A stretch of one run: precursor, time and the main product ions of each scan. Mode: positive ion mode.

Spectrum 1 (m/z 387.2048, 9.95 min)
385.258 <100.0>,
341.196 <45.2>,
385.296 <36.1>,
371.227 <35.2>,
132.993 <18.7>,
350.881 <18.3>,
385.185 <16.4>,
382.398 <13.7>,
82.940 <12.8>,
126.028 <12.8>,
133.083 <12.8>,
385.219 <11.9>,
252.881 <11.0>,
249.010 <10.5>,
385.330 <10.0>,
317.211 <9.6>,
251.930 <9.1>,
307.281 <9.1>,
323.984 <8.7>,
316.975 <8.2>,
176.001 <7.8>,
216.924 <7.8>

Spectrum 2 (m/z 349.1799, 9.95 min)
349.183 <100.0>,
347.181 <27.8>,
268.059 <9.9>,
329.212 <9.1>,
261.182 <8.8>,
184.946 <8.2>,
148.976 <7.9>,
227.037 <7.9>,
293.064 <7.6>,
209.120 <7.3>,
270.060 <7.3>,
199.170 <7.0>,
239.005 <6.7>,
264.164 <6.7>,
309.093 <6.7>,
229.023 <6.4>,
223.100 <5.0>

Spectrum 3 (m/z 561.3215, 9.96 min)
559.385 <100.0>,
561.324 <93.1>,
559.518 <50.0>,
310.311 <27.1>,
282.273 <20.6>,
132.984 <12.0>,
281.181 <10.1>,
330.833 <9.5>,
354.978 <9.2>,
207.113 <7.4>,
246.195 <7.4>,
158.961 <6.9>,
522.996 <6.9>,
161.046 <6.7>,
248.907 <6.7>,
390.053 <6.7>,
559.192 <6.7>,
558.648 <6.5>,
173.082 <6.3>,
326.955 <6.3>,
279.117 <5.9>,
163.027 <5.7>

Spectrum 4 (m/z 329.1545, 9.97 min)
329.157 <100.0>,
90.976 <15.1>,
261.135 <10.6>,
327.261 <10.1>,
327.219 <6.9>,
195.180 <6.4>,
274.144 <6.4>,
327.093 <6.4>,
151.002 <6.0>,
241.101 <6.0>,
283.011 <5.7>,
283.185 <5.7>,
306.192 <5.7>,
306.120 <5.5>,
283.159 <5.0>,
207.119 <4.8>,
80.948 <4.6>,
135.003 <4.6>,
162.906 <4.1>

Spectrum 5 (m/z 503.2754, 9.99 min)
501.380 <100.0>,
242.050 <50.7>,
270.859 <49.3>,
167.063 <44.0>,
457.279 <38.7>,
80.950 <36.0>,
169.051 <36.0>,
437.188 <36.0>,
387.158 <34.7>,
90.977 <33.3>,
347.067 <33.3>,
132.099 <32.0>,
371.241 <32.0>,
168.078 <30.7>,
314.989 <30.7>,
317.167 <30.7>,
361.238 <30.7>,
485.060 <30.7>,
305.132 <29.3>,
337.233 <29.3>,
437.152 <29.3>,
255.159 <28.0>

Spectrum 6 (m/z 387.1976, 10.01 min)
387.201 <100.0>,
385.254 <26.7>,
385.293 <8.6>,
341.192 <7.6>,
370.249 <5.0>,
91.030 <4.2>,
218.921 <4.0>,
163.002 <3.7>,
214.895 <3.7>,
225.043 <3.7>,
82.944 <3.5>,
217.084 <3.3>,
316.984 <3.1>,
363.045 <2.9>,
341.123 <2.8>,
148.977 <2.7>,
318.212 <2.7>,
344.198 <2.7>,
372.209 <2.7>,
331.137 <2.6>,
193.958 <2.4>,
385.094 <2.4>

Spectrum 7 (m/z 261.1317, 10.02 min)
261.132 <100.0>,
223.081 <8.5>,
90.980 <7.9>,
119.008 <7.9>,
175.011 <7.9>,
118.087 <7.1>,
136.090 <6.8>,
236.954 <5.9>,
126.037 <5.7>,
207.853 <5.7>,
243.851 <5.1>,
259.119 <5.1>

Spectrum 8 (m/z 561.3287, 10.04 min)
561.328 <100.0>,
559.381 <62.5>,
559.515 <28.3>,
226.951 <5.5>,
282.274 <5.5>,
515.314 <5.5>,
310.316 <3.9>,
327.334 <3.8>,
133.081 <3.7>,
516.310 <3.7>,
318.111 <3.4>,
283.273 <3.2>,
559.807 <3.2>,
156.956 <3.1>,
298.928 <3.0>,
244.960 <2.9>,
541.941 <2.9>,
336.986 <2.8>,
434.977 <2.8>,
184.890 <2.7>,
517.325 <2.7>,
533.338 <2.7>

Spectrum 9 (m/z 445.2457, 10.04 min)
445.242 <100.0>,
443.334 <22.5>,
443.298 <18.4>,
399.235 <7.5>,
226.951 <5.4>,
90.977 <5.0>,
285.140 <4.7>,
206.895 <4.3>,
400.236 <4.3>,
192.953 <3.8>,
276.959 <3.5>,
217.929 <3.1>,
278.102 <3.1>,
111.074 <3.0>,
352.098 <3.0>,
184.977 <2.9>,
341.187 <2.9>,
376.944 <2.7>,
308.936 <2.6>,
107.968 <2.5>,
174.998 <2.5>,
309.037 <2.5>

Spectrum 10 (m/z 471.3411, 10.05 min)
469.354 <100.0>,
226.954 <67.4>,
245.103 <49.5>,
468.425 <40.0>,
165.161 <37.9>,
241.155 <35.8>,
109.100 <31.6>,
344.975 <31.6>,
469.313 <30.5>,
189.014 <29.5>,
311.171 <29.5>,
369.813 <25.3>,
223.136 <24.2>,
386.983 <23.2>,
311.290 <22.1>,
390.957 <22.1>,
405.014 <22.1>,
424.332 <22.1>,
425.421 <22.1>,
140.905 <21.1>,
210.150 <21.1>,
304.030 <21.1>

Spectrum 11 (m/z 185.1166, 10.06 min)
185.114 <100.0>,
143.160 <5.2>,
143.963 <5.2>,
142.156 <4.7>,
117.982 <3.6>,
162.992 <2.5>

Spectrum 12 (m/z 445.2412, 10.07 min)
445.240 <100.0>,
443.332 <16.3>,
443.303 <14.6>,
399.240 <9.6>,
280.994 <5.5>,
400.909 <4.2>,
443.256 <4.1>,
80.945 <3.9>,
170.080 <3.6>,
227.096 <3.6>,
199.991 <3.4>,
90.975 <3.3>,
84.045 <3.1>,
307.024 <3.1>,
226.952 <2.9>,
161.020 <2.8>,
443.003 <2.7>,
287.123 <2.6>,
385.181 <2.6>,
242.922 <2.5>,
399.158 <2.5>,
275.040 <2.3>

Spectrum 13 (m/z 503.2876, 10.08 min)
503.284 <100.0>,
501.321 <15.5>,
501.371 <7.6>,
177.120 <5.1>,
209.065 <4.5>,
437.191 <4.5>,
457.265 <4.5>,
500.337 <4.3>,
332.982 <4.2>,
254.952 <3.6>,
483.412 <3.6>,
201.164 <3.3>,
399.235 <3.2>,
400.233 <3.2>,
173.068 <3.1>,
228.954 <3.1>,
298.972 <3.1>,
335.006 <3.1>,
344.828 <3.1>,
459.164 <2.9>,
501.414 <2.9>,
461.031 <2.7>

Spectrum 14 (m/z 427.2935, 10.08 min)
158.965 <100.0>,
289.175 <73.1>,
90.969 <47.7>,
258.892 <44.8>,
381.311 <38.8>,
222.974 <35.8>,
256.941 <34.3>,
101.062 <32.8>,
242.289 <32.8>,
389.108 <32.8>,
193.047 <31.3>,
382.067 <31.3>,
201.065 <29.9>,
425.212 <29.9>,
357.925 <28.4>,
218.983 <25.4>,
425.296 <25.4>,
226.071 <23.9>,
256.264 <23.9>,
290.964 <23.9>

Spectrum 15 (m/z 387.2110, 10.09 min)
385.266 <100.0>,
219.030 <18.4>,
341.196 <17.9>,
279.221 <17.3>,
133.974 <16.8>,
216.925 <16.2>,
257.149 <15.6>,
205.044 <14.5>,
343.177 <14.5>,
132.090 <13.4>,
177.048 <12.8>,
342.961 <12.8>,
362.209 <12.3>,
246.119 <11.7>,
295.062 <11.7>,
252.162 <11.2>,
218.928 <10.1>,
184.887 <9.5>,
341.093 <9.5>

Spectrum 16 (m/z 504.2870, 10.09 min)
501.400 <100.0>,
399.233 <84.9>,
501.350 <75.5>,
457.285 <64.2>,
438.950 <62.3>,
354.236 <60.4>,
458.235 <60.4>,
259.031 <56.6>,
270.959 <56.6>,
183.094 <54.7>,
405.700 <54.7>,
83.048 <52.8>,
226.958 <52.8>,
334.017 <52.8>,
421.188 <52.8>,
259.131 <51.0>,
456.847 <51.0>,
185.119 <49.1>,
393.913 <49.1>,
283.116 <47.2>,
270.899 <45.3>,
334.140 <45.3>

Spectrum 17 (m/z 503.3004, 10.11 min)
501.338 <100.0>,
501.372 <96.2>,
457.282 <58.1>,
245.079 <43.8>,
458.288 <39.0>,
399.220 <35.2>,
334.178 <32.4>,
500.331 <32.4>,
222.958 <29.5>,
287.991 <29.5>,
247.855 <27.6>,
459.288 <24.8>,
501.005 <24.8>,
235.048 <23.8>,
435.173 <23.8>,
138.979 <22.9>,
242.963 <22.9>,
432.998 <22.9>,
437.206 <22.9>,
133.084 <21.9>,
436.934 <21.9>,
237.111 <21.0>

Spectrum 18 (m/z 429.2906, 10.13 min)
427.304 <100.0>,
429.286 <59.6>,
427.262 <13.2>,
226.947 <10.7>,
339.240 <8.9>,
295.206 <7.5>,
427.188 <7.5>,
387.073 <7.1>,
233.083 <5.9>,
119.088 <5.5>,
191.111 <5.5>,
222.984 <5.5>,
415.258 <5.3>,
191.901 <5.1>,
158.961 <4.7>,
330.188 <4.7>,
243.012 <4.5>,
361.981 <4.3>,
373.140 <4.3>,
195.034 <4.1>,
271.149 <4.1>,
306.168 <4.1>

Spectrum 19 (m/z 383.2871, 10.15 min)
87.043 <100.0>,
305.193 <48.1>,
130.164 <44.4>,
132.997 <44.4>,
216.924 <43.2>,
206.198 <37.0>,
162.909 <34.6>,
221.076 <34.6>,
254.989 <34.6>,
381.396 <34.6>,
141.026 <33.3>,
184.887 <33.3>,
371.121 <32.1>,
381.188 <32.1>,
165.151 <29.6>,
247.098 <29.6>,
137.058 <28.4>,
281.078 <28.4>,
113.094 <27.2>,
179.054 <27.2>,
140.975 <25.9>,
249.041 <25.9>

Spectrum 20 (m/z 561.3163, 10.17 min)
559.379 <100.0>,
561.322 <88.5>,
559.517 <27.6>,
515.305 <6.1>,
559.248 <6.1>,
322.247 <5.5>,
282.283 <5.4>,
357.923 <4.4>,
424.288 <4.0>,
260.934 <3.6>,
308.826 <3.6>,
106.090 <3.5>,
559.135 <3.5>,
132.988 <3.3>,
226.951 <3.3>,
283.288 <3.3>,
555.525 <3.3>,
558.600 <3.3>,
538.935 <3.2>,
330.837 <3.1>,
469.306 <3.1>

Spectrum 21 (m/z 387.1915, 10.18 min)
385.256 <100.0>,
385.296 <65.6>,
341.203 <25.5>,
75.050 <19.3>,
202.999 <16.5>,
100.114 <14.1>,
305.983 <14.1>,
246.996 <13.7>,
340.965 <11.3>,
342.175 <11.3>,
344.927 <11.3>,
317.014 <10.9>,
304.936 <10.4>,
350.087 <10.4>,
384.885 <9.9>,
317.175 <9.4>,
345.205 <9.4>,
267.999 <9.0>,
340.947 <9.0>,
270.962 <8.0>,
302.187 <8.0>,
304.981 <8.0>

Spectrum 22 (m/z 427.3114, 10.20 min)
425.196 <100.0>,
286.269 <94.4>,
409.818 <83.3>,
190.902 <75.0>,
233.114 <72.2>,
299.089 <69.5>,
404.946 <69.5>,
133.088 <66.7>,
315.195 <66.7>,
357.897 <63.9>,
348.984 <61.1>,
143.951 <58.4>,
286.931 <58.4>,
340.945 <58.4>,
357.130 <58.4>,
128.989 <55.6>,
224.123 <55.6>,
363.193 <55.6>,
285.144 <52.8>,
379.238 <52.8>,
235.060 <50.0>,
288.943 <47.2>

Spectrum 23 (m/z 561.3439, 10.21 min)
559.385 <100.0>,
559.517 <55.6>,
282.280 <18.0>,
515.323 <12.5>,
216.922 <9.5>,
469.323 <6.2>,
315.913 <5.6>,
559.780 <5.6>,
226.954 <5.5>,
401.220 <5.5>,
177.152 <5.3>,
234.969 <5.3>,
315.189 <5.3>,
513.376 <5.3>,
555.026 <5.3>,
308.900 <5.1>,
395.199 <4.9>,
494.209 <4.9>,
194.959 <4.6>,
283.092 <4.6>,
283.315 <4.6>,
310.312 <4.4>

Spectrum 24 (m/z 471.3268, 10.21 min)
471.327 <100.0>,
297.000 <6.1>,
177.051 <5.8>,
468.321 <5.6>,
468.411 <5.6>,
400.990 <5.3>,
468.237 <5.2>,
424.821 <4.9>,
402.972 <4.7>,
137.098 <4.6>,
336.119 <4.5>,
379.056 <4.1>,
427.862 <4.1>,
438.816 <4.1>,
90.976 <3.9>,
139.077 <3.9>,
469.228 <3.9>,
333.174 <3.5>,
409.962 <3.5>,
422.935 <3.5>,
427.302 <3.4>,
156.987 <3.3>

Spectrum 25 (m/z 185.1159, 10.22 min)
185.115 <100.0>,
125.070 <9.4>,
157.976 <9.4>,
143.958 <6.5>,
83.087 <6.3>,
135.983 <6.3>,
172.991 <5.8>,
127.976 <5.5>,
115.075 <5.0>,
161.969 <4.7>,
126.967 <4.4>

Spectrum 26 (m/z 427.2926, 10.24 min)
413.243 <100.0>,
357.258 <90.2>,
367.207 <85.3>,
90.979 <82.9>,
301.907 <68.3>,
346.195 <68.3>,
293.271 <61.0>,
191.068 <58.5>,
269.980 <58.5>,
358.214 <58.5>,
393.132 <56.1>,
321.248 <53.7>,
307.149 <51.2>,
387.184 <51.2>,
115.074 <48.8>,
382.936 <48.8>,
425.320 <43.9>,
204.140 <41.5>,
290.991 <41.5>,
343.229 <39.0>,
383.111 <39.0>

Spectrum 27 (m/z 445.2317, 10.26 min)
443.334 <100.0>,
399.235 <60.5>,
400.238 <26.9>,
206.973 <22.2>,
131.081 <18.6>,
208.921 <18.6>,
147.099 <18.0>,
152.072 <18.0>,
281.005 <16.2>,
317.193 <15.6>,
357.184 <15.6>,
435.517 <15.6>,
171.055 <15.0>,
90.981 <14.4>,
377.237 <14.4>,
378.990 <14.4>,
243.936 <13.8>,
431.090 <13.2>,
142.096 <12.6>,
377.153 <12.6>,
431.255 <12.0>,
135.002 <11.4>

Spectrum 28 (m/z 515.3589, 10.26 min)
515.359 <100.0>,
274.274 <7.7>,
512.496 <7.5>,
266.918 <6.7>,
310.072 <6.7>,
256.260 <6.3>,
132.014 <6.1>,
158.971 <6.1>,
369.230 <5.9>,
263.042 <5.7>,
432.970 <5.7>,
284.261 <5.5>,
441.795 <5.5>,
362.940 <5.3>,
288.965 <5.1>,
347.054 <5.1>,
494.851 <5.1>,
243.932 <4.9>,
290.986 <4.9>,
332.949 <4.9>,
278.990 <4.7>,
345.226 <4.7>

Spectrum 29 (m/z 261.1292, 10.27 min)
261.132 <100.0>,
90.977 <12.5>,
234.978 <6.4>,
190.995 <5.6>,
219.102 <5.3>

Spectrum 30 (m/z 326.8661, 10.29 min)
90.977 <100.0>,
158.964 <20.8>,
249.138 <10.5>,
284.156 <8.8>,
258.059 <8.5>,
295.943 <8.2>,
190.926 <7.6>,
325.257 <7.6>,
132.980 <7.0>,
135.076 <7.0>,
283.153 <7.0>,
183.099 <6.7>,
293.061 <6.7>,
170.864 <6.4>,
189.049 <6.4>,
306.145 <6.1>,
325.330 <6.1>,
214.149 <5.3>,
239.200 <4.7>,
283.000 <4.7>

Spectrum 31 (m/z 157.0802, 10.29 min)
157.082 <100.0>,
90.978 <10.1>,
132.776 <5.3>

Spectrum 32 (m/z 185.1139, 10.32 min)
185.115 <100.0>,
127.975 <22.7>,
99.969 <10.7>,
129.969 <7.7>,
163.959 <6.9>,
117.983 <6.7>,
144.965 <5.9>,
161.972 <5.3>,
161.817 <5.1>

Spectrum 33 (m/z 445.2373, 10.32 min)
445.242 <100.0>,
443.304 <19.3>,
443.331 <17.7>,
443.259 <8.4>,
399.233 <7.8>,
400.243 <5.6>,
386.060 <4.4>,
242.934 <4.1>,
80.946 <3.9>,
321.230 <3.9>,
206.888 <3.7>,
160.011 <3.6>,
177.112 <3.6>,
396.808 <3.6>,
406.191 <3.6>,
125.978 <3.4>,
398.323 <3.4>,
405.940 <3.4>,
128.955 <3.2>,
315.189 <3.2>,
376.915 <3.2>,
387.198 <3.2>

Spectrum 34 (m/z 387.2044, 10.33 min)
387.199 <100.0>,
385.257 <43.0>,
341.192 <15.2>,
319.005 <8.1>,
250.114 <5.2>,
322.969 <4.1>,
157.084 <3.9>,
250.944 <3.3>,
251.035 <3.3>,
271.121 <3.2>,
177.047 <3.0>,
326.134 <2.9>,
342.202 <2.9>,
346.196 <2.9>,
363.206 <2.8>,
147.100 <2.7>,
346.961 <2.7>,
322.168 <2.5>,
254.008 <2.4>,
283.158 <2.4>,
335.075 <2.4>,
259.088 <2.3>

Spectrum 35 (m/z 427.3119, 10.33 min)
162.997 <100.0>,
90.976 <81.5>,
226.954 <72.2>,
332.256 <63.0>,
205.079 <59.3>,
222.982 <57.4>,
87.042 <55.6>,
307.890 <55.6>,
386.987 <51.8>,
358.184 <46.3>,
192.011 <44.5>,
252.967 <44.5>,
171.137 <40.8>,
386.247 <38.9>,
408.412 <38.9>,
425.163 <38.9>,
425.279 <38.9>,
189.055 <37.0>,
329.095 <37.0>,
346.987 <37.0>,
425.013 <37.0>,
358.958 <31.5>

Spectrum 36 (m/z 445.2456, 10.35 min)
445.240 <100.0>,
443.303 <28.0>,
443.330 <27.0>,
353.227 <12.4>,
357.186 <8.6>,
399.247 <7.7>,
336.997 <6.2>,
403.124 <6.2>,
442.303 <6.2>,
443.262 <6.0>,
223.143 <5.8>,
235.127 <5.6>,
426.318 <5.6>,
377.051 <5.4>,
275.061 <5.3>,
90.979 <4.7>,
402.958 <4.7>,
442.975 <4.7>,
96.091 <4.5>,
173.133 <4.5>,
342.187 <4.5>,
133.090 <4.3>

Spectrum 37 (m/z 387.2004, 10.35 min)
387.201 <100.0>,
385.255 <28.5>,
385.293 <4.5>,
341.189 <3.9>,
211.062 <3.4>,
366.994 <3.3>,
82.947 <3.1>,
217.046 <3.1>,
305.986 <2.9>,
371.233 <2.9>,
303.157 <2.5>,
80.947 <2.4>,
299.246 <2.4>,
321.251 <2.4>,
344.000 <2.2>,
182.896 <2.1>,
317.161 <2.1>,
345.829 <2.0>,
385.204 <2.0>,
215.098 <1.9>,
316.867 <1.9>,
318.093 <1.9>

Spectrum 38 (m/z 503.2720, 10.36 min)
501.375 <100.0>,
399.241 <77.2>,
501.320 <77.2>,
457.274 <70.9>,
458.279 <53.2>,
140.072 <46.8>,
351.250 <43.0>,
318.871 <38.0>,
437.205 <35.4>,
457.234 <35.4>,
482.999 <35.4>,
192.947 <34.2>,
313.043 <34.2>,
321.136 <34.2>,
190.952 <29.1>,
247.166 <29.1>,
327.284 <29.1>,
133.085 <27.8>,
184.982 <27.8>,
421.141 <25.3>,
325.114 <24.1>,
378.827 <24.1>

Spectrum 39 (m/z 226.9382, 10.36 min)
90.977 <100.0>,
158.964 <28.8>,
184.209 <12.6>,
211.107 <5.3>,
108.989 <4.7>

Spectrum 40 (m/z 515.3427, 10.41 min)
132.983 <100.0>,
90.975 <98.1>,
409.977 <88.7>,
372.395 <75.5>,
363.832 <71.7>,
358.966 <66.0>,
175.036 <64.1>,
469.312 <62.2>,
513.351 <62.2>,
365.223 <54.7>,
512.505 <54.7>,
467.357 <52.8>,
314.968 <50.9>,
346.092 <50.9>,
513.479 <50.9>,
141.072 <49.1>,
345.202 <49.1>,
101.071 <47.2>,
317.904 <45.3>,
513.259 <45.3>,
176.069 <43.4>,
217.046 <43.4>

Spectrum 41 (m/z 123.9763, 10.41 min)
121.965 <100.0>,
82.938 <44.4>,
110.946 <42.1>,
105.957 <34.6>

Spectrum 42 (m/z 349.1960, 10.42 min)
268.058 <100.0>,
347.194 <52.9>,
309.096 <42.0>,
237.111 <37.0>,
310.089 <34.5>,
155.145 <27.7>,
175.032 <25.2>,
285.171 <23.5>,
229.011 <22.7>,
155.028 <21.0>,
221.017 <21.0>,
263.152 <21.0>,
174.008 <20.2>,
303.045 <20.2>,
303.226 <20.2>,
331.145 <20.2>,
347.132 <20.2>,
204.949 <19.3>,
306.044 <19.3>,
191.020 <18.5>,
284.818 <18.5>,
310.347 <18.5>

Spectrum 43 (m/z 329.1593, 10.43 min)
329.156 <100.0>,
108.987 <8.3>,
125.004 <8.3>,
125.024 <8.0>,
158.966 <7.3>,
115.952 <6.2>,
269.006 <5.7>,
290.959 <5.7>,
259.012 <5.2>,
215.096 <4.9>,
327.387 <4.9>,
262.940 <4.7>,
327.303 <4.4>,
129.050 <4.1>,
235.895 <4.1>

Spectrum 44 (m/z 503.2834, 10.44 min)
503.280 <100.0>,
437.206 <7.3>,
437.300 <5.7>,
438.223 <4.2>,
457.273 <4.1>,
162.046 <3.8>,
300.943 <3.7>,
501.378 <3.6>,
245.080 <3.4>,
439.152 <3.4>,
336.991 <3.3>,
439.783 <3.3>,
223.058 <3.2>,
242.281 <3.2>,
405.304 <3.1>,
211.062 <2.9>,
304.110 <2.9>,
333.005 <2.9>,
226.950 <2.8>,
438.184 <2.8>,
133.086 <2.7>,
347.152 <2.7>

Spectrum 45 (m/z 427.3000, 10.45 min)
427.303 <100.0>,
90.976 <14.8>,
80.951 <7.4>,
82.945 <6.9>,
158.965 <6.4>,
409.309 <5.9>,
303.968 <5.5>,
382.996 <5.3>,
258.895 <5.0>,
410.153 <5.0>,
394.345 <4.7>,
190.969 <4.3>,
252.098 <4.3>,
318.204 <4.3>,
425.311 <4.3>,
311.131 <4.1>,
405.164 <4.1>,
137.128 <4.0>,
204.058 <4.0>,
244.045 <3.6>,
260.901 <3.6>,
249.190 <3.4>

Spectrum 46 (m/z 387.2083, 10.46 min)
385.255 <100.0>,
385.293 <34.3>,
341.193 <33.6>,
378.002 <12.8>,
90.979 <11.4>,
185.034 <11.1>,
371.194 <11.1>,
283.149 <10.4>,
287.137 <10.4>,
255.064 <9.0>,
259.119 <8.7>,
385.213 <8.7>,
166.029 <8.3>,
248.997 <8.3>,
220.959 <7.6>,
310.812 <7.6>,
80.948 <7.3>,
150.999 <7.3>,
342.930 <7.3>,
346.231 <7.3>,
251.003 <6.9>,
321.241 <6.9>

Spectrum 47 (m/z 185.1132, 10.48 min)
185.115 <100.0>,
143.960 <14.2>,
117.979 <14.0>,
119.975 <4.9>,
163.987 <4.5>,
139.988 <4.3>,
162.977 <3.4>

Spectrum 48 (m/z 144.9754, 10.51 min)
121.966 <100.0>,
131.961 <36.3>

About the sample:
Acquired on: maXis
Study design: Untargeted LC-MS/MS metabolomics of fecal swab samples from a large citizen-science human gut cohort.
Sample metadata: run type: blank
Study: AmericanGut3K dataset
Accession: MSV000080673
